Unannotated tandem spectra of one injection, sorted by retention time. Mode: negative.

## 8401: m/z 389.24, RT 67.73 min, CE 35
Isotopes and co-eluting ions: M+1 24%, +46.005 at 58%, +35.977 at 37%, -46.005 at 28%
No.;ProductMz;rel. int. (%)
1;379.904;36
2;374.071;4
3;372.354;26
4;371.270;100
5;370.339;8
6;359.936;4
7;353.427;31
8;351.051;18
9;345.026;12
10;344.023;4
11;343.230;65
12;339.365;31
13;335.129;8
14;327.202;16
15;321.109;26
16;316.866;13
17;289.235;24
18;287.269;12
19;283.209;7
20;273.280;6
21;268.805;10
22;261.057;10
23;213.904;11
24;205.085;8
25;202.904;13
26;177.156;4
27;170.963;4
28;158.852;7

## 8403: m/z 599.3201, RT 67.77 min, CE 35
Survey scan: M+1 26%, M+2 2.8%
No.;ProductMz;rel. int. (%)
1;583.796;2
2;581.899;7
3;568.396;2
4;564.231;6
5;553.401;2
6;510.157;3
7;453.872;2
8;420.421;10
9;419.312;64
10;333.053;2
11;316.266;3
12;315.123;41
13;284.309;26
14;283.313;100
15;242.045;6
16;240.951;43
17;222.987;5

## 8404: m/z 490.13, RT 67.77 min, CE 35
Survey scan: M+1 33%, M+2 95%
No.;ProductMz;rel. int. (%)
1;472.539;4
2;460.424;2
3;455.342;4
4;454.352;100
5;453.688;13
6;452.464;4
7;446.048;3
8;444.956;3
9;444.198;3
10;443.313;12
11;428.281;4
12;384.038;2
13;372.227;4
14;322.333;3
15;300.096;2

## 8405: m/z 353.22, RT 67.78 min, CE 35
No.;ProductMz;rel. int. (%)
1;337.232;24
2;335.363;100
3;319.393;6
4;309.347;6
5;293.345;3
6;259.252;5
7;256.998;3
8;182.938;3

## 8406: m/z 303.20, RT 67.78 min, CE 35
No.;ProductMz;rel. int. (%)
1;287.098;3
2;285.269;100
3;259.241;3
4;241.216;2

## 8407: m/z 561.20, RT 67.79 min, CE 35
No.;ProductMz;rel. int. (%)
1;543.205;63
2;542.073;21
3;525.311;26
4;524.292;19
5;515.958;37
6;514.965;100
7;498.599;5
8;488.189;8
9;464.741;13
10;455.333;20
11;446.412;9
12;425.306;10
13;408.680;34
14;402.264;12
15;339.133;7
16;298.940;5
17;273.179;9
18;219.006;8
19;189.176;9

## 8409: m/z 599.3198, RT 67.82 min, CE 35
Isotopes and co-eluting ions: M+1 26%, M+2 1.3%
No.;ProductMz;rel. int. (%)
1;581.713;7
2;572.812;2
3;563.561;4
4;556.264;9
5;527.645;4
6;507.946;2
7;420.452;9
8;419.250;59
9;332.870;2
10;316.077;9
11;315.165;46
12;283.321;100
13;259.119;3
14;242.078;3
15;241.024;45
16;222.943;3

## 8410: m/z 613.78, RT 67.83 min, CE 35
No.;ProductMz;rel. int. (%)
1;595.556;26
2;577.026;12
3;576.072;31
4;574.717;20
5;568.989;20
6;568.078;11
7;567.455;100
8;562.553;24
9;561.459;4
10;558.011;5
11;553.055;41
12;551.438;22
13;549.433;12
14;534.385;19
15;526.068;11
16;508.668;23
17;506.365;18
18;499.165;9
19;477.561;5
20;456.553;13
21;386.714;7
22;385.099;19
23;311.303;16
24;289.035;5

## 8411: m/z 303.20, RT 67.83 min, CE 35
No.;ProductMz;rel. int. (%)
1;287.029;5
2;285.209;100
3;259.093;6
4;257.164;3
5;223.190;3

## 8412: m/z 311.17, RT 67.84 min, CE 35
No.;ProductMz;rel. int. (%)
1;293.343;54
2;275.971;4
3;275.070;6
4;271.177;2
5;269.260;4
6;268.064;4
7;267.120;13
8;265.137;5
9;253.257;7
10;231.214;3
11;213.199;5
12;211.183;8
13;199.233;4
14;198.028;12
15;197.007;13
16;184.013;7
17;183.002;100
18;168.951;5
19;163.871;4
20;139.072;3

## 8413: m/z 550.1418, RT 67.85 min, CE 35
No.;ProductMz;rel. int. (%)
1;535.555;2
2;532.448;8
3;531.713;17
4;527.967;3
5;526.384;4
6;514.208;100
7;513.023;15
8;512.125;32
9;505.907;14
10;504.373;10
11;503.760;10
12;489.428;3
13;477.971;10
14;460.185;7
15;458.223;3
16;454.257;96
17;448.973;4
18;437.165;4
19;435.211;5
20;430.226;6
21;398.135;2
22;392.283;3
23;387.816;10
24;219.862;79
25;203.823;2
26;201.914;20
27;177.783;7
28;165.038;8

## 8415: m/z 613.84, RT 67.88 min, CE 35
No.;ProductMz;rel. int. (%)
1;596.049;42
2;595.101;40
3;590.568;40
4;586.975;10
5;583.404;45
6;576.988;67
7;569.233;33
8;568.176;33
9;567.565;100
10;559.258;16
11;553.956;37
12;553.262;69
13;551.583;57
14;539.147;23
15;523.511;48
16;520.838;12
17;501.059;30
18;497.479;32
19;485.209;7
20;479.056;7
21;445.350;16
22;443.124;13
23;429.325;10
24;413.090;58
25;388.171;13
26;359.725;19
27;259.042;11
28;204.857;16

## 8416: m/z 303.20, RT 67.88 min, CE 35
No.;ProductMz;rel. int. (%)
1;287.188;3
2;285.216;100
3;259.008;4

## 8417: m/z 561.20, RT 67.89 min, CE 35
No.;ProductMz;rel. int. (%)
1;552.696;100
2;543.581;56
3;542.668;73
4;526.380;60
5;525.526;27
6;524.729;32
7;515.971;25
8;515.167;85
9;507.157;14
10;502.261;14
11;493.897;20
12;493.151;15
13;477.697;35
14;470.448;38
15;463.958;29
16;443.058;40
17;419.450;8
18;403.426;16
19;401.444;51
20;397.049;18
21;303.089;15
22;279.047;17
23;272.895;25
24;262.901;10
25;258.022;21
26;233.070;21
27;221.042;10
28;199.235;6

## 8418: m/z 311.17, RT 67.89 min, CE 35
No.;ProductMz;rel. int. (%)
1;295.315;5
2;293.147;39
3;281.950;3
4;281.152;5
5;267.303;28
6;262.961;3
7;252.238;4
8;249.196;6
9;247.194;2
10;239.127;2
11;225.941;2
12;225.174;8
13;212.217;2
14;196.997;4
15;184.175;9
16;182.952;100
17;169.942;4
18;152.926;2
19;148.812;2

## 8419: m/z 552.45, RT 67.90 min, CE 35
No.;ProductMz;rel. int. (%)
1;538.988;5
2;534.939;18
3;533.967;21
4;520.353;4
5;517.113;13
6;515.999;100
7;513.954;16
8;508.441;5
9;506.385;3
10;505.400;5
11;490.012;8
12;488.202;4
13;483.355;4
14;478.487;3
15;474.483;3
16;462.116;5
17;456.214;31
18;446.376;8
19;414.080;3
20;405.023;4
21;358.060;5
22;349.353;2
23;308.307;2
24;273.228;4
25;246.160;6
26;238.887;6
27;221.804;23
28;179.959;7

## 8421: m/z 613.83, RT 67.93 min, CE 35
No.;ProductMz;rel. int. (%)
1;612.116;10
2;599.246;20
3;596.595;29
4;595.764;61
5;577.473;100
6;575.085;19
7;568.983;75
8;568.149;58
9;567.133;55
10;559.732;22
11;555.960;13
12;553.212;52
13;552.178;22
14;539.029;17
15;518.343;20
16;517.437;39
17;515.185;19
18;500.113;18
19;498.788;33
20;495.470;9
21;485.940;11
22;431.324;31
23;386.676;17
24;355.382;38
25;317.228;18
26;315.965;73
27;293.088;6
28;261.993;21

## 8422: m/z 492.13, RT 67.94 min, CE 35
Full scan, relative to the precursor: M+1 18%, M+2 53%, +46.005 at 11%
No.;ProductMz;rel. int. (%)
1;483.124;3
2;475.459;4
3;474.478;8
4;473.760;5
5;459.088;3
6;457.319;3
7;456.263;100
8;455.221;7
9;454.251;57
10;448.771;6
11;446.407;11
12;445.406;20
13;431.908;4
14;401.242;3
15;398.411;2
16;345.231;2

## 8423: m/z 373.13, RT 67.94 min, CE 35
No.;ProductMz;rel. int. (%)
1;357.131;4
2;355.344;30
3;354.235;7
4;337.329;5
5;329.029;3
6;327.115;7
7;293.316;100

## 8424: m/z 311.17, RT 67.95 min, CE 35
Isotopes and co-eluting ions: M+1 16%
No.;ProductMz;rel. int. (%)
1;295.186;2
2;293.135;100
3;281.110;4
4;274.793;5
5;267.294;25
6;265.225;7
7;263.154;8
8;253.303;3
9;251.222;8
10;249.150;30
11;230.943;2
12;225.276;4
13;223.065;7
14;212.003;6
15;199.135;4
16;198.071;5
17;196.921;8
18;184.074;18
19;182.927;97
20;170.024;3
21;157.155;3
22;127.129;2

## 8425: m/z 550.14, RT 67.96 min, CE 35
No.;ProductMz;rel. int. (%)
1;535.247;9
2;532.569;3
3;531.671;8
4;514.042;100
5;511.890;7
6;507.112;6
7;506.342;5
8;503.965;32
9;491.991;10
10;490.330;5
11;478.260;13
12;476.288;14
13;469.495;6
14;462.152;7
15;460.524;8
16;454.239;91
17;436.360;17
18;426.347;4
19;421.708;5
20;420.439;7
21;401.315;12
22;340.954;5
23;335.361;4
24;303.191;4
25;299.927;9
26;274.249;7
27;219.795;69
28;201.776;25

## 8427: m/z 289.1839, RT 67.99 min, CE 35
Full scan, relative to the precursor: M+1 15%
No.;ProductMz;rel. int. (%)
1;271.142;100

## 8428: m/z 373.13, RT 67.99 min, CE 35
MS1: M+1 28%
No.;ProductMz;rel. int. (%)
1;357.285;5
2;355.380;19
3;354.251;6
4;337.283;7
5;331.115;3
6;293.323;100
7;275.309;2

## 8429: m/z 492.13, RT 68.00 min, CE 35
No.;ProductMz;rel. int. (%)
1;474.838;8
2;473.300;5
3;457.233;9
4;456.054;100
5;454.232;30
6;447.466;3
7;446.327;4
8;445.110;13
9;431.358;3
10;408.066;2

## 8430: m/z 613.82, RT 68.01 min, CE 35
No.;ProductMz;rel. int. (%)
1;604.856;27
2;604.199;57
3;595.217;100
4;591.734;78
5;585.939;12
6;584.922;9
7;578.062;15
8;577.285;65
9;575.265;55
10;572.250;11
11;568.214;15
12;567.494;44
13;556.679;23
14;555.544;11
15;541.266;46
16;539.533;9
17;530.219;28
18;526.252;40
19;518.119;21
20;515.128;18
21;503.149;14
22;494.987;30
23;491.293;11
24;472.417;18
25;438.201;15
26;386.410;9
27;370.048;15
28;284.035;16

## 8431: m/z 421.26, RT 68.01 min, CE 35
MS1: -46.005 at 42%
No.;ProductMz;rel. int. (%)
1;404.845;10
2;403.000;100
3;386.187;25
4;385.250;23
5;377.224;9
6;375.939;17
7;375.332;18
8;372.954;11
9;365.285;35
10;363.424;27
11;362.650;25
12;361.328;43
13;357.873;7
14;357.245;69
15;353.061;22
16;347.077;17
17;343.289;11
18;341.339;26
19;339.010;69
20;336.937;20
21;325.057;50
22;323.678;16
23;315.089;14
24;305.018;9
25;300.917;21
26;283.099;8
27;243.918;18
28;215.230;15

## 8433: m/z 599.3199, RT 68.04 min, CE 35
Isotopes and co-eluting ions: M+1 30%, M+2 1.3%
No.;ProductMz;rel. int. (%)
1;581.540;6
2;563.007;3
3;553.941;3
4;553.017;6
5;419.265;47
6;315.122;25
7;283.301;100
8;255.304;2
9;241.087;37
10;223.051;3

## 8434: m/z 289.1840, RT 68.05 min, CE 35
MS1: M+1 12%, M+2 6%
No.;ProductMz;rel. int. (%)
1;273.187;3
2;271.217;100

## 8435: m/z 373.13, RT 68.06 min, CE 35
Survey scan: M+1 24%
No.;ProductMz;rel. int. (%)
1;355.287;10
2;354.341;2
3;337.125;3
4;293.216;100

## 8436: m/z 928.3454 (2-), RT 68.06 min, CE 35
No.;ProductMz;rel. int. (%)
1;1716.660;11
2;1258.600;11
3;1096.219;27
4;1078.868;11
5;1077.918;13
6;907.033;49
7;898.231;100
8;867.137;60
9;850.175;14
10;848.019;32
11;847.410;17
12;826.890;73
13;826.133;28
14;786.149;15
15;764.721;16
16;761.518;20
17;760.485;31
18;749.886;13
19;749.211;11
20;745.983;18
21;727.838;10
22;719.116;10
23;718.413;72
24;687.719;33
25;647.663;16
26;624.419;41
27;600.630;10
28;599.533;32

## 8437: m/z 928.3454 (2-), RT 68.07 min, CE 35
No.;ProductMz;rel. int. (%)
1;1437.411;16
2;1257.433;25
3;1248.538;16
4;1096.205;38
5;1054.147;15
6;1011.408;14
7;907.220;31
8;898.791;22
9;898.111;38
10;892.450;12
11;868.043;12
12;867.216;100
13;847.859;30
14;827.573;20
15;826.940;95
16;796.654;26
17;786.640;22
18;761.553;23
19;760.441;53
20;749.379;50
21;745.934;36
22;728.158;17
23;718.520;58
24;691.224;12
25;668.430;15
26;648.552;12
27;623.935;14
28;599.548;17

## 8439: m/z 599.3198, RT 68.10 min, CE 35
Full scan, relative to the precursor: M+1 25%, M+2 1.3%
No.;ProductMz;rel. int. (%)
1;581.734;11
2;580.872;24
3;563.097;12
4;560.944;7
5;559.909;3
6;555.314;16
7;553.140;3
8;545.133;14
9;538.292;3
10;526.349;6
11;503.081;4
12;437.405;3
13;419.353;100
14;415.371;5
15;339.328;6
16;315.186;79
17;241.097;74
18;225.110;2
19;223.013;12

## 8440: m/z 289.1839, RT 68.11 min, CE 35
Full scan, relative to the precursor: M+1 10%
No.;ProductMz;rel. int. (%)
1;271.225;100

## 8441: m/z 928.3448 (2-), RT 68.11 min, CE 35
No.;ProductMz;rel. int. (%)
1;1532.001;7
2;1257.518;14
3;1096.265;38
4;1078.455;10
5;1054.423;8
6;1051.878;9
7;906.941;30
8;898.024;72
9;876.601;34
10;875.320;7
11;867.018;14
12;847.679;67
13;829.471;7
14;827.118;100
15;796.645;18
16;777.424;11
17;765.535;13
18;760.531;37
19;749.362;16
20;746.113;19
21;734.277;7
22;718.482;44
23;705.441;12
24;668.617;10
25;647.927;41
26;608.444;16
27;599.529;50
28;402.388;10

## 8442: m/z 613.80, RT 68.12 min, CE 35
No.;ProductMz;rel. int. (%)
1;596.785;13
2;595.667;67
3;594.693;17
4;583.627;11
5;578.573;7
6;577.481;90
7;576.382;8
8;575.358;23
9;567.671;100
10;566.820;21
11;565.294;23
12;561.922;25
13;560.797;13
14;553.565;14
15;539.659;18
16;537.858;10
17;533.451;17
18;525.422;10
19;523.852;15
20;523.235;30
21;518.414;27
22;512.818;21
23;468.246;16
24;386.987;12
25;383.420;10
26;363.269;8
27;293.155;22
28;270.324;11

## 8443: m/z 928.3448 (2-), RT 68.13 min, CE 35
No.;ProductMz;rel. int. (%)
1;1717.711;18
2;1437.551;20
3;1257.627;18
4;1097.314;23
5;1096.146;23
6;1053.087;20
7;907.896;31
8;907.207;69
9;897.946;85
10;893.366;39
11;868.068;14
12;867.229;14
13;847.703;38
14;827.055;53
15;816.667;14
16;796.372;24
17;786.540;37
18;760.531;57
19;749.368;100
20;746.904;14
21;719.300;23
22;718.557;33
23;647.975;19
24;608.291;14
25;599.890;22
26;599.102;18
27;526.378;19
28;402.353;21

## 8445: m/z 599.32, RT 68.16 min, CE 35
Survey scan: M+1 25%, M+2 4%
No.;ProductMz;rel. int. (%)
1;581.001;7
2;565.673;3
3;552.903;4
4;419.355;37
5;388.415;3
6;333.092;3
7;315.142;42
8;284.281;3
9;283.336;100
10;241.109;36
11;222.917;3

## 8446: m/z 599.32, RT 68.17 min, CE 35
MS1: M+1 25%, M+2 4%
No.;ProductMz;rel. int. (%)
1;508.469;15
2;460.086;4
3;430.484;9
4;419.257;42
5;402.475;11
6;315.090;100
7;284.148;26
8;283.284;93
9;241.095;48

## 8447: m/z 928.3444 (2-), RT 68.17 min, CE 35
No.;ProductMz;rel. int. (%)
1;1258.410;11
2;1249.532;16
3;1097.132;16
4;1095.991;23
5;1053.078;17
6;982.825;11
7;907.109;100
8;898.050;65
9;893.281;15
10;880.150;15
11;867.300;71
12;859.518;16
13;858.233;11
14;847.706;82
15;827.157;35
16;760.542;78
17;749.232;19
18;745.961;15
19;724.510;19
20;719.049;34
21;718.409;39
22;696.888;17
23;646.901;29
24;623.893;37
25;608.168;12
26;603.337;22
27;599.476;24
28;446.454;24

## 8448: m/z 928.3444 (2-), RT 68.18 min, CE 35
No.;ProductMz;rel. int. (%)
1;1257.470;31
2;1234.664;27
3;1097.423;55
4;1096.304;24
5;1078.196;29
6;1054.848;28
7;907.435;35
8;906.762;81
9;898.013;49
10;882.915;19
11;876.704;38
12;867.253;34
13;847.452;30
14;836.646;22
15;827.942;18
16;827.006;100
17;817.807;29
18;796.487;23
19;786.600;43
20;761.701;17
21;760.435;93
22;749.212;29
23;746.006;53
24;727.962;24
25;719.278;30
26;718.569;33
27;608.322;32
28;599.490;44

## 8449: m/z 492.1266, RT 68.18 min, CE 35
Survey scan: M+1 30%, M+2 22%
No.;ProductMz;rel. int. (%)
1;477.423;2
2;474.811;8
3;463.418;3
4;462.381;5
5;460.888;2
6;456.325;100
7;454.236;61
8;448.779;4
9;446.219;6
10;445.374;2
11;431.463;3
12;412.441;3
13;407.823;4
14;379.980;2
15;360.137;2
16;295.053;2
17;203.868;2
18;202.927;2

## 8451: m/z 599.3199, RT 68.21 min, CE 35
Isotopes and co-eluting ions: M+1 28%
No.;ProductMz;rel. int. (%)
1;583.487;6
2;582.078;3
3;564.147;2
4;556.137;3
5;554.086;3
6;529.896;2
7;516.150;4
8;509.216;2
9;501.897;2
10;437.221;3
11;420.405;9
12;419.275;47
13;334.099;2
14;316.066;3
15;315.201;35
16;310.035;2
17;284.339;23
18;283.294;100
19;242.201;3
20;241.060;34
21;223.009;7

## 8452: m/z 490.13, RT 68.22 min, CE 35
No.;ProductMz;rel. int. (%)
1;475.061;4
2;473.976;3
3;472.106;4
4;471.050;3
5;455.382;2
6;454.315;100
7;452.254;7
8;444.387;8
9;443.399;6
10;436.103;3
11;355.048;5
12;347.212;2
13;335.331;4

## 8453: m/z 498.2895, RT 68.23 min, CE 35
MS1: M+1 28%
No.;ProductMz;rel. int. (%)
1;489.276;7
2;481.165;13
3;480.494;6
4;463.361;16
5;462.217;100
6;460.311;8
7;455.400;3
8;454.154;7
9;453.408;8
10;451.771;9
11;444.402;13
12;436.147;8
13;420.207;6
14;418.503;6
15;416.921;6
16;413.430;14
17;409.857;4
18;393.951;10
19;382.795;8
20;369.128;7
21;339.208;11
22;321.305;3
23;301.156;8
24;275.936;4
25;268.998;6
26;259.994;4
27;244.839;5
28;236.060;6

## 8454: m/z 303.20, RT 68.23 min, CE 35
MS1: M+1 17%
No.;ProductMz;rel. int. (%)
1;285.316;100
2;258.962;2

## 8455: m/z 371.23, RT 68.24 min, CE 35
No.;ProductMz;rel. int. (%)
1;355.326;10
2;353.270;100
3;352.184;3
4;343.841;2
5;339.402;5
6;337.068;4
7;335.221;15
8;328.265;17
9;326.982;2
10;325.014;6
11;311.268;14
12;283.008;5
13;229.217;4
14;199.045;3

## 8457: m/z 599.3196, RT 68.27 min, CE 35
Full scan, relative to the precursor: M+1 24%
No.;ProductMz;rel. int. (%)
1;561.718;2
2;553.812;4
3;510.128;2
4;420.316;3
5;419.374;42
6;316.162;2
7;315.136;40
8;284.344;28
9;283.316;100
10;241.000;22

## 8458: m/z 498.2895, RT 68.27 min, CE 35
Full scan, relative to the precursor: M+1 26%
No.;ProductMz;rel. int. (%)
1;489.151;6
2;482.849;8
3;481.328;6
4;480.142;16
5;462.180;100
6;454.293;7
7;453.672;4
8;451.854;7
9;444.218;3
10;441.495;6
11;440.133;2
12;436.656;9
13;430.104;4
14;427.016;3
15;426.387;3
16;422.405;3
17;417.104;7
18;414.380;8
19;411.060;3
20;408.273;3
21;397.205;10
22;396.358;3
23;393.711;5
24;382.252;5
25;365.099;7
26;340.355;3
27;325.358;2
28;269.318;2

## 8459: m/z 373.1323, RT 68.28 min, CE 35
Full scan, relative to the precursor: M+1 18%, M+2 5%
No.;ProductMz;rel. int. (%)
1;356.310;10
2;355.325;14
3;338.286;3
4;337.374;2
5;294.315;100
6;293.247;65
7;255.910;3

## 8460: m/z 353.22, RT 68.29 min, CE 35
No.;ProductMz;rel. int. (%)
1;337.190;22
2;335.316;100
3;319.352;4
4;257.325;2
5;245.108;3

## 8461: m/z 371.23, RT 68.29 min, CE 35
No.;ProductMz;rel. int. (%)
1;355.173;6
2;353.283;100
3;336.003;4
4;335.240;13
5;328.120;7
6;327.150;8
7;325.205;4
8;311.317;7
9;309.155;5
10;299.195;3
11;285.032;2
12;269.199;6
13;233.160;3
14;187.062;3

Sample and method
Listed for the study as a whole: food metagenome, blank sample
MS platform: LTQ-FT (Thermo Fisher Scientific)
This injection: organism: food metagenome; food: Yogurt
Dataset: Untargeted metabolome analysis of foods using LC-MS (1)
